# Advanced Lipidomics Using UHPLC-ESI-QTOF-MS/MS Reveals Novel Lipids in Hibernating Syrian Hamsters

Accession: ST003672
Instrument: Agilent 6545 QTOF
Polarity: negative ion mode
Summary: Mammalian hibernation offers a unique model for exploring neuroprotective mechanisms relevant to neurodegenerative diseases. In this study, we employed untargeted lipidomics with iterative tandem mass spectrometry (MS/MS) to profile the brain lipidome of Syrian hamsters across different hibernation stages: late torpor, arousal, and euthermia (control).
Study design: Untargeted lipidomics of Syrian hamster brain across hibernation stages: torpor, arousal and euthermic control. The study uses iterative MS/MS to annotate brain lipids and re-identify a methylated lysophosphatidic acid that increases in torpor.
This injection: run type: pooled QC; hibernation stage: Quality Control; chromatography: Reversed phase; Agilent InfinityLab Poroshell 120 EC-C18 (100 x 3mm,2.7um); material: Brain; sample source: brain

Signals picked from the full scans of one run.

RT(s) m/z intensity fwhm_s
1060 692.968 1.7e3 259
1060 139.005 8.0e2 54
1060 734.963 9.9e2 24
1060 652.970 9.1e2 254
1060 832.931 8.7e2 50
1060 595.022 8.3e2 28
1061 388.028 2.4e3 326
1062 482.297 8.4e2 20
1062 523.032 2.1e3 65
1062 858.952 8.4e2 4
1064 164.888 8.3e2 17
1064 221.153 7.8e2 30
1065 636.007 8.7e2 70
1065 242.220 8.0e2 19
1066 858.946 8.9e2 15
1066 101.060 8.8e2 15
1067 157.086 8.9e2 51
1067 183.004 2.9e3 307
1069 896.985 1.6e3 299
1070 816.960 1.8e3 310
1070 855.002 8.0e2 9
1070 776.960 9.9e2 29
1070 446.965 9.1e2 2
1072 321.210 8.0e2 8
1073 341.200 1.1e3 6
1073 353.204 9.7e2 10
1073 482.320 9.6e2 23
1073 677.996 9.3e2 284
1073 788.965 8.4e2 6
1073 818.948 8.4e2 15
1074 814.987 2.2e3 311
1074 426.365 9.4e2 9
1075 429.013 6.2e3 328
1075 132.922 2.9e3 316
1076 121.028 2.1e3 29
1076 844.950 1.5e3 277
1076 895.008 1.4e3 284
1076 734.963 8.1e2 7
1077 608.992 2.5e3 312
1077 880.997 1.6e3 298
1077 900.943 1.3e3 311
1077 221.003 8.3e2 8
1077 551.022 5.6e3 312
1077 757.020 5.3e3 277
1077 856.973 2.1e3 298
1077 1046.996 1.6e3 7
1077 882.980 1.4e3 245
1077 804.935 1.1e3 46
1077 842.961 9.3e2 17
1077 181.071 7.8e2 4
1078 923.004 5.5e3 6
1078 924.979 4.1e3 4
1078 884.964 2.8e3 103
1078 964.992 2.7e3 4
1078 635.008 2.3e3 274
1078 1170.985 1.5e3 4
1078 938.988 1.4e3 311
1078 839.025 1.4e3 157
1078 1088.984 1.1e3 13
1078 1128.991 1.1e3 4
1078 1006.982 9.0e2 7
1078 678.971 8.6e2 6
1078 1186.970 8.3e2 6
1078 139.022 8.0e2 4
1078 1252.988 7.9e2 14
1078 134.989 1.0e3 5
1078 554.978 8.8e2 4
1078 266.981 8.1e2 6
1078 472.975 8.0e2 12
1079 116.928 6.1e3 12
1079 656.975 2.6e3 3
1079 471.002 1.8e3 5
1079 224.911 1.7e3 3
1079 553.005 1.7e3 51
1079 101.001 1.7e3 2
1079 780.966 1.6e3 4
1079 388.998 1.4e3 5
1079 872.636 1.3e3 2
1079 830.591 1.2e3 2
1079 512.990 1.2e3 4
1079 390.890 1.1e3 2
1079 594.994 8.3e2 7
1079 308.888 7.8e2 3
1079 842.591 5.4e3 2
1079 184.896 4.0e3 4
1079 492.969 3.8e3 4
1079 816.575 3.4e3 2
1079 844.604 3.1e3 2
1079 1020.024 2.8e3 3
1079 698.963 2.7e3 4
1079 574.972 2.6e3 4
1079 870.621 2.2e3 2
1079 1039.925 1.9e3 5
1079 204.972 1.6e3 4
1079 187.096 1.5e3 104
1079 328.963 1.4e3 4
1079 188.898 1.4e3 2
1079 856.606 1.2e3 2
1079 430.987 1.1e3 8
1079 676.996 1.1e3 7
1079 822.954 1.0e3 4
1079 184.002 8.6e2 2
1080 126.058 3.5e3 4
1080 120.924 3.1e3 6
1080 306.995 2.8e3 4
1080 410.966 2.6e3 4
1080 268.928 1.7e3 3
1080 680.916 1.2e3 2
1080 762.919 9.5e2 4
1080 598.914 9.4e2 4
1080 247.978 9.3e2 6
1080 187.014 1.7e3 3
1080 142.940 1.1e3 2
1080 215.046 1.1e3 2
1080 169.984 9.0e2 15
1080 516.910 9.0e2 4
1080 186.018 8.2e2 2
1081 200.945 2.7e3 4
1081 446.957 1.6e3 7
1081 106.990 1.3e3 4
1081 616.961 1.1e3 4
1081 734.950 7.9e2 4
1081 652.950 8.7e2 4
1081 552.898 8.5e2 3
1082 151.996 4.6e3 3
1082 282.949 2.2e3 5
1082 364.952 1.7e3 4
1082 176.843 1.4e3 6
1082 149.979 1.4e3 6
1082 117.019 1.3e3 9
1082 151.000 8.3e2 2
1082 228.938 2.9e3 10
1082 178.842 2.4e3 6
1082 172.998 1.2e3 4
1082 172.002 8.9e2 4
1082 260.874 8.2e2 4
1083 222.791 1.3e3 6
1083 192.973 9.2e2 7
1083 134.894 9.0e2 9
1083 184.944 4.1e3 6
1083 248.934 9.1e2 8
1083 180.840 8.9e2 6
1084 110.008 9.6e2 10
1084 244.911 1.1e3 8
1085 305.001 7.8e2 4
1086 111.005 2.0e3 11
1088 161.006 1.4e3 9
1089 469.007 8.5e2 9
1110 169.984 8.3e2 6
